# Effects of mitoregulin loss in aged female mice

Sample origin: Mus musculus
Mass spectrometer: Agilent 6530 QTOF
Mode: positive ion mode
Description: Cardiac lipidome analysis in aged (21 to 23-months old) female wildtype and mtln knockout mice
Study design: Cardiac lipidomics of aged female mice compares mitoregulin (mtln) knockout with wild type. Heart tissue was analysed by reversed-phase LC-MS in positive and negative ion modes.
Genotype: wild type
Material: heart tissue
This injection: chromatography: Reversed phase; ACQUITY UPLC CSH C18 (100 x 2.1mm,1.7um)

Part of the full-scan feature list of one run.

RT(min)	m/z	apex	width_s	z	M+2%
6.43	791.570	7.0e4	6	-	-
6.45	828.552	5.3e4	9	1	-
6.48	832.587	4.4e5	6	1	13
6.49	818.572	3.0e5	7	1	15
6.50	764.547	6.3e4	8	1	-
6.55	814.575	1.5e5	7	1	-
6.56	782.573	1.7e6	6	1	13
6.56	804.554	1.2e5	7	1	-
6.59	698.501	1.9e5	6	1	11
6.59	768.571	1.3e5	5	1	13
6.63	764.528	4.8e4	6	1	-
6.65	816.587	6.8e4	9	1	-
6.67	725.558	5.8e4	3	1	-
6.68	744.555	6.9e4	5	1	-
6.68	794.570	5.9e4	6	1	13
6.68	776.544	4.4e4	5	1	36
6.69	703.578	1.5e6	5	1	10
6.69	828.552	1.1e5	4	-	-
6.69	759.587	4.3e4	4	1	10
6.70	1509.137	8.9e4	4	1	44
6.75	806.574	2.2e7	10	1	18
6.75	1612.135	2.1e6	8	1	58
6.75	806.788	1.6e6	9	-	-
6.75	808.802	2.2e5	9	-	-
6.75	808.940	9.3e4	9	-	-
6.80	772.531	2.3e5	5	1	12
6.80	1578.092	4.2e4	6	1	53
6.81	706.541	1.2e5	7	1	9
6.84	1638.154	4.6e5	6	1	58
6.84	738.649	1.7e5	8	1	10
6.86	1664.165	1.1e5	5	1	58
6.87	832.589	5.5e6	7	1	16
6.87	833.812	1.7e5	4	-	-
6.87	828.554	1.6e5	6	1	29
6.88	854.569	1.1e5	5	1	15
6.88	770.570	3.5e4	9	1	-
6.89	729.592	1.5e5	6	1	10
6.90	102.128	8.1e5	7	1	-
6.90	836.550	2.9e5	5	1	14
6.90	116.143	1.9e5	7	1	-
6.90	118.122	3.3e4	7	1	-
6.91	732.556	5.6e5	6	1	12
6.91	369.352	4.8e4	9	1	5
6.93	604.370	1.3e5	6	1	23
6.93	587.344	7.5e4	6	1	24
6.93	1588.133	7.3e4	5	1	-
6.93	427.251	6.6e4	6	1	16
6.93	804.559	4.3e4	8	1	-
6.93	1570.086	4.2e4	5	1	-
6.94	904.594	2.5e5	6	1	14
6.94	887.566	4.3e4	6	1	16
6.95	858.603	1.1e5	8	1	15
6.97	782.574	1.1e7	7	1	14
6.97	764.526	5.0e6	7	1	14
6.97	782.789	6.6e5	6	1	12
6.97	1528.047	3.5e5	6	1	47
6.97	1546.093	3.2e5	6	1	49
6.97	1564.140	3.0e5	6	1	49
6.97	786.569	4.7e4	6	-	-
6.97	784.928	3.2e4	6	-	-
7.01	1590.155	1.6e5	5	1	47
7.02	1572.111	1.4e5	6	1	49
7.03	808.589	4.9e6	7	1	15
7.03	808.807	2.9e5	4	-	-
7.03	1554.062	1.3e5	4	1	50
7.03	705.591	1.1e5	6	1	10
7.03	1616.165	5.4e4	5	1	46
7.06	1598.132	1.3e5	5	1	49
7.07	1580.094	2.4e5	4	1	52
7.08	1567.151	7.9e4	6	1	-
7.08	1540.111	7.0e4	6	1	-
7.09	790.567	6.3e6	6	1	-
7.09	766.558	4.8e5	6	1	11
7.09	749.533	8.6e4	7	1	-
7.09	577.519	7.1e4	6	1	9
7.09	1539.077	3.9e4	6	-	-
7.10	1548.127	3.7e5	6	1	49
7.12	758.572	9.0e6	7	1	13
7.12	758.785	5.5e5	5	1	11
7.12	1516.135	2.3e5	6	1	44
7.12	793.580	2.0e5	5	-	-
7.13	812.551	4.5e4	9	1	-
7.15	780.555	4.1e4	8	1	-
7.16	1542.146	6.9e4	6	1	45
7.16	586.439	6.7e4	5	1	8
7.16	673.543	3.7e4	6	1	11
7.16	1578.155	3.7e4	8	1	-
7.18	820.589	1.4e6	7	1	15
7.18	717.591	7.1e4	6	1	10
7.18	1574.143	6.2e4	6	1	-
7.18	687.559	4.0e4	6	1	11
7.19	816.593	9.4e5	7	1	-
7.20	784.588	3.7e6	7	1	14
7.20	740.525	3.7e5	6	1	11
7.20	1569.163	3.5e4	6	1	-
7.22	1576.159	4.7e4	9	1	-
7.23	720.556	1.5e5	6	1	10
7.23	846.602	6.5e4	7	1	17
7.25	792.593	2.9e6	6	1	15
7.26	814.573	4.3e4	6	1	-
